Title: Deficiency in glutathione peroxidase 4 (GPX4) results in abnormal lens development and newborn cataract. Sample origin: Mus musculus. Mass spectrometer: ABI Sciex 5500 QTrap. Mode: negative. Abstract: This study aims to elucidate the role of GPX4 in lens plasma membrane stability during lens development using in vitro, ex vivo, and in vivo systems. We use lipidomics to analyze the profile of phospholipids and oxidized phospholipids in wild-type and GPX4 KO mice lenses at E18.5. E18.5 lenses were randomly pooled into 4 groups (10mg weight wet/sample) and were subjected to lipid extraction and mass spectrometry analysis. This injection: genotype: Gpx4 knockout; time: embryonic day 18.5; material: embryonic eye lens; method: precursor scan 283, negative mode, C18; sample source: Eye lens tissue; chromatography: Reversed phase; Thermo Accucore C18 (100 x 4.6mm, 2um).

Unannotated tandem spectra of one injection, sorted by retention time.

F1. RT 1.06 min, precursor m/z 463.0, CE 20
- 235.0[6]
- 281.0[6]
- 299.0[22]
- 311.0[10]
- 315.0[15]
- 317.0[9]
- 319.0[27]
- 321.0[9]
- 323.0[10]
- 331.0[7]
- 335.0[7]
- 337.0[9]
- 339.0[36]
- 343.0[18]
- 355.0[7]
- 357.0[11]
- 359.0[22]
- 363.0[17]
- 375.0[10]
- 379.0[9]
- 382.9[12]
- 399.0[15]
- 403.0[38]
- 419.0[6]
- 422.9[29]
- 442.9[40]
- 444.9[8]
- 462.9[100]

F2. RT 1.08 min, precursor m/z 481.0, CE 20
- 287.0[6]
- 305.0[9]
- 309.0[7]
- 313.0[6]
- 317.0[33]
- 331.2[9]
- 333.0[6]
- 335.0[7]
- 337.0[19]
- 341.0[6]
- 349.0[19]
- 352.9[7]
- 357.0[22]
- 357.2[7]
- 361.0[19]
- 372.9[8]
- 376.9[19]
- 380.9[15]
- 391.0[6]
- 394.9[7]
- 397.0[6]
- 401.0[19]
- 412.7[10]
- 416.9[11]
- 420.9[20]
- 440.9[25]
- 460.9[40]
- 480.9[100]

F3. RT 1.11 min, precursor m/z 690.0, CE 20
- 304.0[41]
- 318.0[37]
- 326.0[24]
- 342.0[27]
- 353.0[63]
- 393.0[100]
- 397.0[49]
- 409.0[47]
- 413.0[65]
- 417.9[51]
- 429.9[45]
- 431.0[25]
- 448.0[33]
- 464.1[76]
- 466.0[86]
- 474.0[47]
- 482.0[47]
- 485.9[53]
- 509.9[76]
- 519.8[61]
- 526.1[39]
- 541.8[29]
- 545.9[33]
- 558.0[27]
- 632.0[59]
- 669.9[47]
- 689.8[71]
- 690.1[33]

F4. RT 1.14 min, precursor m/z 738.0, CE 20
- 305.1[59]
- 311.1[33]
- 327.0[15]
- 329.0[19]
- 351.0[18]
- 360.0[18]
- 429.1[14]
- 459.0[30]
- 461.9[23]
- 463.9[22]
- 488.0[17]
- 490.0[18]
- 490.8[16]
- 491.9[19]
- 493.9[19]
- 506.9[14]
- 513.9[13]
- 529.9[26]
- 533.9[25]
- 543.9[15]
- 546.0[15]
- 554.0[20]
- 564.5[21]
- 598.0[14]
- 637.9[19]
- 677.9[17]
- 718.0[59]
- 737.9[100]

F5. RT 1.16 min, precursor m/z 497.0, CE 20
- 241.0[8]
- 303.1[7]
- 305.0[16]
- 307.1[20]
- 309.0[9]
- 313.0[16]
- 323.0[11]
- 327.0[16]
- 327.4[9]
- 333.0[26]
- 335.0[7]
- 349.0[14]
- 352.9[44]
- 355.0[7]
- 370.9[9]
- 373.0[25]
- 376.9[9]
- 382.9[7]
- 392.9[17]
- 396.9[12]
- 412.8[7]
- 417.0[30]
- 436.9[30]
- 456.9[20]
- 476.9[28]
- 478.8[7]
- 479.0[21]
- 496.9[100]

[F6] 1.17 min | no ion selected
- 447.2[100]

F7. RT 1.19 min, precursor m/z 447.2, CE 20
- 117.0[8]
- 130.9[10]
- 201.0[6]
- 259.0[8]
- 263.0[8]
- 269.0[11]
- 275.0[9]
- 298.9[14]
- 300.9[7]
- 303.0[28]
- 306.9[6]
- 319.0[12]
- 323.0[26]
- 325.0[9]
- 327.0[11]
- 335.0[6]
- 338.9[7]
- 347.0[21]
- 365.1[10]
- 366.9[15]
- 378.9[6]
- 383.0[7]
- 386.9[12]
- 407.0[29]
- 408.9[11]
- 426.9[20]
- 428.9[9]
- 447.0[100]

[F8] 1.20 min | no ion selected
- 421.4[38]
- 426.0[100]
- 448.4[62]
- 535.4[75]
- 664.6[38]

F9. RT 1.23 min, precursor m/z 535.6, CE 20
- 297.0[8]
- 312.0[10]
- 314.0[8]
- 318.0[11]
- 319.0[8]
- 326.1[17]
- 326.9[23]
- 328.0[14]
- 329.0[11]
- 352.9[14]
- 363.1[14]
- 366.9[11]
- 371.8[9]
- 373.0[9]
- 374.1[9]
- 392.0[20]
- 408.0[14]
- 412.1[9]
- 415.9[17]
- 436.0[13]
- 467.7[9]
- 475.9[10]
- 479.9[11]
- 495.9[26]
- 515.9[37]
- 517.7[31]
- 535.3[11]
- 535.9[100]

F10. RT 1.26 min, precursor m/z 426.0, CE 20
- 161.0[8]
- 169.0[19]
- 173.1[5]
- 212.0[6]
- 230.0[8]
- 234.0[6]
- 273.9[9]
- 282.1[13]
- 293.0[5]
- 298.1[16]
- 302.0[22]
- 306.0[9]
- 318.0[11]
- 322.0[8]
- 326.0[16]
- 326.4[7]
- 340.0[11]
- 342.0[8]
- 346.0[25]
- 353.8[25]
- 357.9[9]
- 361.8[7]
- 366.0[32]
- 382.0[13]
- 385.9[18]
- 405.9[24]
- 407.9[11]
- 426.0[100]

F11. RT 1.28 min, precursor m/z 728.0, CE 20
- 311.0[73]
- 369.0[35]
- 374.0[24]
- 385.9[27]
- 391.0[35]
- 400.1[24]
- 404.0[22]
- 407.0[57]
- 408.0[41]
- 437.9[65]
- 439.8[62]
- 441.9[32]
- 461.0[24]
- 467.9[35]
- 469.0[27]
- 471.9[89]
- 477.9[38]
- 498.0[43]
- 503.9[27]
- 512.1[22]
- 544.1[30]
- 563.8[19]
- 607.9[32]
- 623.9[46]
- 628.0[32]
- 668.0[76]
- 707.9[43]
- 727.9[100]

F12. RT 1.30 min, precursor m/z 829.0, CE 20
- 331.2[42]
- 335.1[35]
- 349.0[30]
- 369.0[28]
- 380.9[37]
- 453.0[28]
- 464.9[26]
- 492.9[35]
- 519.0[49]
- 522.9[49]
- 526.9[47]
- 528.9[42]
- 538.9[28]
- 545.1[28]
- 549.0[30]
- 562.9[42]
- 578.9[28]
- 585.0[53]
- 586.9[33]
- 604.8[28]
- 645.0[77]
- 668.9[60]
- 684.9[42]
- 748.9[37]
- 768.9[30]
- 808.8[42]
- 809.3[28]
- 828.9[100]

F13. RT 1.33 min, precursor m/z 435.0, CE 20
- 209.1[9]
- 217.0[7]
- 247.0[8]
- 254.9[7]
- 271.0[6]
- 291.0[9]
- 303.0[4]
- 307.0[11]
- 307.2[5]
- 311.0[23]
- 315.0[7]
- 319.0[8]
- 320.9[11]
- 327.0[13]
- 329.0[10]
- 331.0[18]
- 335.0[10]
- 349.0[6]
- 351.0[9]
- 352.9[16]
- 354.9[15]
- 375.0[30]
- 388.9[6]
- 394.9[30]
- 399.0[5]
- 414.9[27]
- 416.9[6]
- 434.9[100]

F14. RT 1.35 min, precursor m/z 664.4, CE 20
- 317.0[53]
- 321.0[36]
- 329.0[35]
- 345.0[48]
- 365.0[65]
- 367.0[100]
- 385.0[36]
- 390.9[47]
- 403.0[31]
- 411.0[32]
- 412.0[35]
- 413.0[41]
- 415.0[38]
- 420.9[43]
- 441.0[54]
- 460.9[77]
- 479.0[33]
- 484.9[32]
- 490.9[48]
- 500.9[41]
- 520.9[46]
- 536.9[39]
- 540.8[42]
- 560.9[44]
- 564.9[32]
- 600.9[43]
- 644.8[42]
- 646.6[35]

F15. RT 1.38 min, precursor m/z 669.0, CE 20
- 311.0[20]
- 351.0[21]
- 354.0[27]
- 369.0[39]
- 379.1[24]
- 397.0[34]
- 404.9[24]
- 406.9[53]
- 408.9[25]
- 417.0[18]
- 420.9[23]
- 431.0[27]
- 440.9[19]
- 445.0[20]
- 460.9[21]
- 464.9[37]
- 469.0[23]
- 476.9[30]
- 478.9[22]
- 484.9[24]
- 504.9[38]
- 520.9[25]
- 544.9[19]
- 560.9[26]
- 568.9[37]
- 628.9[19]
- 648.9[74]
- 668.9[100]

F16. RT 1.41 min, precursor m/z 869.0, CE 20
- 309.0[30]
- 331.0[32]
- 339.0[42]
- 357.1[30]
- 363.0[50]
- 384.9[29]
- 397.0[33]
- 399.0[30]
- 405.0[39]
- 415.0[59]
- 437.0[41]
- 457.3[52]
- 458.9[36]
- 461.0[45]
- 495.0[32]
- 517.1[45]
- 531.0[35]
- 543.0[33]
- 556.9[33]
- 565.0[39]
- 566.9[30]
- 624.9[61]
- 638.9[64]
- 640.9[47]
- 684.9[36]
- 828.8[42]
- 848.8[42]
- 868.9[100]

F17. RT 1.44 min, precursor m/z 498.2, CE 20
- 172.1[9]
- 193.0[10]
- 293.9[8]
- 307.9[6]
- 314.0[15]
- 324.1[10]
- 325.2[100]
- 334.0[13]
- 338.9[9]
- 350.0[7]
- 351.9[9]
- 352.9[8]
- 354.1[18]
- 367.9[10]
- 369.0[9]
- 374.0[17]
- 398.0[17]
- 412.8[16]
- 417.9[25]
- 434.0[15]
- 434.7[9]
- 438.0[11]
- 454.0[11]
- 457.9[24]
- 478.0[13]
- 480.0[9]
- 497.9[36]
- 498.4[7]

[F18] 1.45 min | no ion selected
- 406.7[100]
- 431.5[86]

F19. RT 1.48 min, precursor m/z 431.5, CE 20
- 125.1[7]
- 145.1[8]
- 153.0[18]
- 155.1[11]
- 171.1[5]
- 172.1[10]
- 175.0[28]
- 187.1[20]
- 195.0[12]
- 199.0[5]
- 215.0[7]
- 239.0[12]
- 264.0[7]
- 306.1[10]
- 307.9[8]
- 312.0[8]
- 328.0[14]
- 341.9[8]
- 346.0[9]
- 348.0[11]
- 352.0[9]
- 372.0[15]
- 385.1[8]
- 391.0[12]
- 411.9[16]
- 413.8[100]
- 414.2[13]
- 431.9[48]

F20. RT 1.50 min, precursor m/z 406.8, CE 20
- 131.0[3]
- 135.1[3]
- 163.1[5]
- 217.0[4]
- 239.0[5]
- 255.0[3]
- 274.9[46]
- 283.0[10]
- 292.9[80]
- 299.0[7]
- 301.1[6]
- 303.0[11]
- 307.0[6]
- 310.9[73]
- 317.0[3]
- 319.0[5]
- 323.0[4]
- 327.0[9]
- 347.0[17]
- 353.0[3]
- 361.0[3]
- 366.9[16]
- 368.9[3]
- 370.8[21]
- 387.0[25]
- 388.9[31]
- 389.2[3]
- 406.9[100]

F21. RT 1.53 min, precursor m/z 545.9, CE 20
- 249.0[76]
- 269.0[29]
- 310.0[9]
- 313.0[15]
- 313.9[12]
- 315.0[8]
- 318.1[8]
- 332.0[19]
- 338.0[11]
- 342.2[9]
- 353.1[8]
- 364.0[12]
- 372.0[10]
- 380.0[8]
- 381.9[50]
- 402.0[8]
- 406.0[12]
- 431.9[12]
- 437.9[18]
- 441.9[10]
- 445.9[24]
- 459.7[10]
- 460.1[8]
- 482.9[9]
- 485.9[14]
- 505.9[10]
- 526.0[26]
- 545.9[100]

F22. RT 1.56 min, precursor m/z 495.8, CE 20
- 155.0[10]
- 166.1[9]
- 172.1[9]
- 193.1[16]
- 199.0[29]
- 219.1[22]
- 304.0[7]
- 308.0[9]
- 320.0[13]
- 324.0[8]
- 329.9[17]
- 332.0[15]
- 351.9[9]
- 355.0[8]
- 363.9[10]
- 368.0[8]
- 370.0[17]
- 372.0[7]
- 375.9[13]
- 392.0[8]
- 410.0[9]
- 416.0[7]
- 435.9[28]
- 455.9[11]
- 459.8[24]
- 475.9[14]
- 477.9[9]
- 495.9[100]

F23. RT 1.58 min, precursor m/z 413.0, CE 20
- 171.2[3]
- 199.1[10]
- 217.0[3]
- 219.1[3]
- 221.1[3]
- 247.1[3]
- 261.0[3]
- 269.0[5]
- 281.1[3]
- 282.9[4]
- 285.0[5]
- 289.0[8]
- 306.9[5]
- 309.0[5]
- 312.9[4]
- 317.0[6]
- 322.8[7]
- 327.1[3]
- 329.0[11]
- 333.0[12]
- 340.9[3]
- 352.9[13]
- 355.0[5]
- 365.0[4]
- 372.9[20]
- 392.9[24]
- 394.9[8]
- 412.9[100]

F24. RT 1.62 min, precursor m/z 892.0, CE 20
- 311.0[25]
- 341.0[25]
- 349.9[94]
- 386.9[34]
- 401.1[44]
- 402.0[47]
- 449.0[28]
- 462.2[62]
- 468.9[34]
- 502.5[28]
- 504.6[84]
- 512.6[66]
- 542.0[38]
- 552.9[31]
- 559.0[28]
- 560.5[47]
- 562.5[69]
- 567.9[34]
- 572.5[62]
- 578.9[50]
- 627.9[31]
- 646.0[50]
- 731.9[75]
- 747.9[28]
- 783.8[66]
- 871.8[100]
- 891.8[59]
- 892.2[50]

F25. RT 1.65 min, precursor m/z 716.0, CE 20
- 305.0[25]
- 307.0[44]
- 333.0[19]
- 334.9[19]
- 350.1[19]
- 354.0[25]
- 383.1[16]
- 398.0[19]
- 402.0[47]
- 426.0[38]
- 429.0[25]
- 432.1[19]
- 444.0[44]
- 451.9[34]
- 466.0[16]
- 471.0[19]
- 481.9[19]
- 499.9[100]
- 511.9[22]
- 552.1[31]
- 555.9[38]
- 569.9[44]
- 589.8[56]
- 592.0[19]
- 655.9[22]
- 675.9[56]
- 698.0[28]
- 716.0[97]

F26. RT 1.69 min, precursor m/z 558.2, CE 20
- 218.9[27]
- 281.0[16]
- 304.9[21]
- 308.0[32]
- 333.9[13]
- 344.9[15]
- 354.0[36]
- 366.0[15]
- 367.9[18]
- 370.0[19]
- 372.0[21]
- 377.0[15]
- 386.9[16]
- 396.0[15]
- 398.0[15]
- 413.9[22]
- 417.0[13]
- 418.0[27]
- 421.9[26]
- 450.1[15]
- 458.0[39]
- 468.0[19]
- 473.9[16]
- 512.3[14]
- 517.9[20]
- 537.9[41]
- 558.0[100]
- 558.3[48]

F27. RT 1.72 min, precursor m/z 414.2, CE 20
- 131.0[5]
- 135.1[10]
- 136.9[29]
- 143.0[3]
- 149.0[3]
- 157.0[60]
- 159.0[26]
- 169.0[100]
- 172.0[14]
- 174.0[8]
- 177.1[6]
- 179.1[11]
- 181.0[14]
- 183.0[7]
- 197.2[12]
- 199.0[6]
- 204.9[4]
- 213.0[25]
- 241.0[8]
- 298.1[4]
- 324.0[5]
- 334.0[8]
- 350.0[13]
- 354.0[9]
- 374.0[30]
- 394.0[20]
- 414.0[36]
- 414.3[7]

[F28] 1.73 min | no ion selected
- 420.0[100]
- 475.7[75]

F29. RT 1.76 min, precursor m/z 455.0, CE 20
- 169.0[6]
- 259.0[8]
- 267.1[7]
- 303.1[7]
- 305.0[12]
- 309.0[9]
- 311.0[37]
- 311.2[14]
- 317.0[10]
- 325.1[12]
- 326.9[19]
- 329.0[6]
- 331.0[19]
- 333.0[6]
- 335.0[18]
- 347.1[8]
- 351.0[19]
- 354.9[15]
- 370.9[18]
- 375.0[24]
- 377.0[7]
- 387.0[11]
- 391.0[6]
- 395.0[39]
- 415.0[34]
- 434.9[30]
- 436.9[16]
- 454.9[100]

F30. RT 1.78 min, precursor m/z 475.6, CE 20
- 172.2[26]
- 179.0[28]
- 214.2[100]
- 269.1[12]
- 290.0[9]
- 296.0[14]
- 301.1[5]
- 303.0[15]
- 307.0[22]
- 309.1[22]
- 329.9[12]
- 332.0[16]
- 336.0[14]
- 347.9[12]
- 370.0[5]
- 370.9[8]
- 396.0[14]
- 397.8[19]
- 416.9[3]
- 430.5[28]
- 435.0[5]
- 435.9[4]
- 436.1[8]
- 455.9[5]

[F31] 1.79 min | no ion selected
- 451.0[100]

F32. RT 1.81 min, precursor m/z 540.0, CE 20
- 217.1[25]
- 242.9[34]
- 269.0[11]
- 316.0[18]
- 318.0[12]
- 321.0[13]
- 336.0[14]
- 337.9[15]
- 346.0[35]
- 352.0[9]
- 354.1[11]
- 355.0[11]
- 355.9[11]
- 370.0[21]
- 372.0[9]
- 379.9[32]
- 396.0[13]
- 416.0[24]
- 431.9[21]
- 439.9[12]
- 448.0[11]
- 451.0[11]
- 479.9[25]
- 500.0[23]
- 501.9[13]
- 520.0[41]
- 521.7[14]
- 540.0[100]

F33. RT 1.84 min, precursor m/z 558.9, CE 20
- 303.2[11]
- 305.0[14]
- 311.0[17]
- 315.0[16]
- 319.0[14]
- 327.0[14]
- 329.0[19]
- 335.0[19]
- 347.0[14]
- 354.9[18]
- 357.0[13]
- 367.0[14]
- 375.0[46]
- 377.0[12]
- 390.9[12]
- 394.9[23]
- 396.9[14]
- 413.0[16]
- 414.9[23]
- 418.9[29]
- 434.9[33]
- 450.9[20]
- 455.0[12]
- 478.9[15]
- 499.1[12]
- 518.9[43]
- 538.9[40]
- 558.9[100]

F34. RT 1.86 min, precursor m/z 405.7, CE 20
- 129.0[11]
- 172.1[11]
- 173.1[7]
- 186.1[14]
- 187.2[22]
- 189.1[6]
- 195.1[7]
- 233.0[7]
- 233.5[10]
- 281.0[10]
- 282.0[8]
- 286.0[6]
- 298.0[16]
- 300.0[7]
- 301.9[16]
- 304.0[12]
- 306.1[6]
- 317.0[6]
- 318.1[11]
- 321.9[4]
- 326.0[8]
- 337.8[8]
- 346.0[14]
- 358.0[15]
- 359.9[9]
- 366.0[35]
- 386.0[14]
- 405.9[100]

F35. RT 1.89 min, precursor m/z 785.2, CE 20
- 317.0[62]
- 319.2[28]
- 327.0[25]
- 356.9[37]
- 385.0[52]
- 393.0[35]
- 413.0[37]
- 419.0[25]
- 453.1[37]
- 480.9[45]
- 489.9[28]
- 493.0[58]
- 500.9[49]
- 514.9[31]
- 540.9[38]
- 542.9[49]
- 551.0[38]
- 556.9[42]
- 581.0[38]
- 582.8[26]
- 584.9[26]
- 599.0[28]
- 601.0[31]
- 640.8[43]
- 644.9[34]
- 724.8[37]
- 744.8[28]
- 784.9[100]

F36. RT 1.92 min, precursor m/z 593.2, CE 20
- 315.1[26]
- 323.0[29]
- 334.9[20]
- 338.9[21]
- 341.0[23]
- 357.0[22]
- 358.9[15]
- 369.0[25]
- 381.0[21]
- 389.0[46]
- 403.0[18]
- 405.0[28]
- 409.0[49]
- 410.9[18]
- 428.9[21]
- 447.0[18]
- 448.9[24]
- 452.9[23]
- 468.9[28]
- 471.1[18]
- 472.9[26]
- 489.0[17]
- 493.0[17]
- 512.9[39]
- 532.9[33]
- 553.0[28]
- 572.9[81]
- 592.9[100]

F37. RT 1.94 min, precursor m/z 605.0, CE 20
- 325.0[13]
- 333.1[11]
- 353.0[11]
- 354.9[15]
- 361.0[14]
- 371.0[24]
- 373.0[30]
- 375.0[18]
- 381.0[27]
- 387.0[11]
- 395.0[12]
- 401.0[34]
- 406.9[13]
- 416.9[13]
- 420.9[17]
- 431.0[14]
- 440.9[36]
- 452.9[13]
- 461.0[15]
- 464.9[19]
- 480.9[25]
- 484.9[17]
- 504.9[26]
- 524.9[21]
- 544.9[15]
- 564.9[16]
- 584.9[45]
- 604.9[100]

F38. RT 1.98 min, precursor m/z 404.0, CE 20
- 145.2[11]
- 172.1[3]
- 189.0[5]
- 231.0[10]
- 267.9[3]
- 271.9[3]
- 284.0[2]
- 297.2[2]
- 300.1[11]
- 318.1[2]
- 320.0[9]
- 322.1[3]
- 324.0[14]
- 336.1[5]
- 340.0[5]
- 344.1[37]
- 357.1[3]
- 358.4[3]
- 360.0[5]
- 364.0[13]
- 375.9[3]
- 384.0[26]
- 404.0[100]

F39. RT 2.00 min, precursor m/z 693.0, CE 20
- 299.0[23]
- 351.0[17]
- 356.9[22]
- 391.0[20]
- 400.9[25]
- 403.0[25]
- 408.9[32]
- 417.0[17]
- 421.0[20]
- 428.9[23]
- 432.9[17]
- 448.9[30]
- 451.0[27]
- 468.9[21]
- 472.9[20]
- 481.0[24]
- 488.9[37]
- 508.9[50]
- 528.9[31]
- 532.9[24]
- 549.0[32]
- 572.9[27]
- 592.9[20]
- 612.9[32]
- 632.9[31]
- 652.9[23]
- 672.8[42]
- 692.9[100]

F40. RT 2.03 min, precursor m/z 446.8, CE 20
- 131.1[2]
- 255.0[2]
- 263.0[2]
- 283.1[3]
- 299.1[3]
- 301.0[2]
- 303.0[5]
- 305.0[2]
- 307.1[4]
- 315.0[3]
- 319.0[5]
- 321.0[2]
- 323.0[7]
- 326.9[3]
- 343.0[3]
- 345.0[2]
- 346.9[9]
- 359.0[4]
- 361.0[2]
- 364.8[4]
- 367.0[7]
- 369.0[2]
- 379.0[2]
- 387.0[7]
- 406.9[11]
- 426.9[10]
- 429.0[3]
- 447.0[100]

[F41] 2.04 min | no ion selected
- 456.1[100]

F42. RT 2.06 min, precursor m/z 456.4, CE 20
- 151.0[6]
- 179.0[10]
- 223.1[7]
- 239.1[8]
- 255.0[7]
- 265.0[6]
- 273.0[11]
- 281.0[7]
- 283.1[100]
- 311.0[8]
- 313.0[12]
- 332.0[11]
- 337.0[6]
- 339.0[6]
- 352.2[9]
- 356.9[11]
- 361.0[8]
- 373.0[7]
- 377.0[10]
- 389.0[6]
- 393.0[8]
- 395.9[7]
- 396.9[27]
- 416.9[22]
- 419.0[6]
- 436.9[19]
- 438.0[15]
- 438.9[11]

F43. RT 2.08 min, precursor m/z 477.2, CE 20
- 224.9[8]
- 228.9[9]
- 243.0[6]
- 269.0[6]
- 293.0[18]
- 301.2[12]
- 303.1[21]
- 313.0[17]
- 323.2[14]
- 327.0[7]
- 329.0[14]
- 333.0[10]
- 337.0[8]
- 353.0[16]
- 357.0[8]
- 376.9[11]
- 380.9[6]
- 392.9[6]
- 396.9[10]
- 397.6[8]
- 410.9[8]
- 416.9[18]
- 437.0[19]
- 456.9[29]
- 457.3[22]
- 458.9[16]
- 476.9[100]
- 477.5[9]

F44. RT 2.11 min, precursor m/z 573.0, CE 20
- 321.1[10]
- 325.0[15]
- 331.0[13]
- 333.0[12]
- 345.0[16]
- 349.0[19]
- 362.9[11]
- 365.1[23]
- 369.0[17]
- 379.0[11]
- 381.0[12]
- 384.9[12]
- 389.0[18]
- 404.9[19]
- 407.0[10]
- 409.0[22]
- 412.9[15]
- 427.0[17]
- 428.9[26]
- 448.9[16]
- 452.9[18]
- 468.9[10]
- 492.9[12]
- 512.9[27]
- 532.9[27]
- 552.9[32]
- 554.9[11]
- 572.9[100]

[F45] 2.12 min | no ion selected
- 406.2[100]

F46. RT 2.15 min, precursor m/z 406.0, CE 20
- 127.1[5]
- 129.0[12]
- 172.1[8]
- 193.1[10]
- 213.0[6]
- 233.0[12]
- 242.1[11]
- 262.0[8]
- 282.0[10]
- 298.0[17]
- 300.1[11]
- 302.0[15]
- 304.0[5]
- 306.0[15]
- 317.9[7]
- 319.9[5]
- 326.0[11]
- 338.0[5]
- 340.0[11]
- 342.0[36]
- 345.9[24]
- 358.0[6]
- 360.1[19]
- 365.9[15]
- 385.9[22]
- 386.2[5]
- 387.9[6]
- 406.0[100]

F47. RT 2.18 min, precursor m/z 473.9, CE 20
- 155.0[9]
- 175.1[14]
- 197.0[38]
- 219.0[14]
- 259.1[10]
- 301.0[17]
- 308.1[11]
- 322.0[14]
- 326.0[9]
- 327.0[9]
- 330.0[23]
- 330.3[9]
- 346.0[16]
- 347.9[17]
- 350.0[22]
- 368.1[11]
- 370.0[22]
- 374.0[12]
- 385.9[13]
- 390.0[14]
- 393.9[12]
- 413.9[33]
- 428.1[9]
- 433.9[28]
- 453.9[26]
- 456.0[10]
- 473.9[100]
- 474.2[18]

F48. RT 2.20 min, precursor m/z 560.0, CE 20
- 243.1[11]
- 255.0[15]
- 263.0[11]
- 283.0[37]
- 303.0[12]
- 323.0[18]
- 327.9[18]
- 345.0[17]
- 346.0[14]
- 348.1[13]
- 352.0[22]
- 356.0[22]
- 359.9[15]
- 378.1[10]
- 379.9[18]
- 396.0[23]
- 415.9[20]
- 422.0[14]
- 436.0[19]
- 454.0[11]
- 459.9[34]
- 480.0[31]
- 499.9[30]
- 513.7[44]
- 519.9[19]
- 533.0[12]
- 539.9[14]
- 559.9[100]

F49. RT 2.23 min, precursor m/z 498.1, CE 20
- 179.0[7]
- 197.1[6]
- 258.0[10]
- 314.1[3]
- 325.2[100]
- 325.8[4]
- 332.0[5]
- 334.0[13]
- 335.9[3]
- 341.9[8]
- 343.1[5]
- 351.9[5]
- 354.0[5]
- 360.0[24]
- 360.4[5]
- 374.0[8]
- 392.0[3]
- 393.0[72]
- 394.0[6]
- 397.9[3]
- 413.9[3]
- 418.0[10]
- 437.8[3]
- 437.9[6]
- 457.9[12]
- 478.0[10]
- 497.9[13]
- 498.1[9]

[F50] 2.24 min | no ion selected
- 407.0[100]
- 456.3[50]

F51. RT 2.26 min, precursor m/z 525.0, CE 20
- 303.0[17]
- 305.1[15]
- 313.0[18]
- 321.0[23]
- 331.0[12]
- 335.0[11]
- 336.9[11]
- 341.0[19]
- 357.0[16]
- 358.9[12]
- 361.0[43]
- 369.1[12]
- 377.0[17]
- 379.0[11]
- 380.9[30]
- 396.9[11]
- 401.0[18]
- 418.9[11]
- 420.9[12]
- 424.9[24]
- 444.9[30]
- 456.9[14]
- 464.9[16]
- 485.0[26]
- 504.9[30]
- 506.9[10]
- 524.9[100]
- 525.2[14]
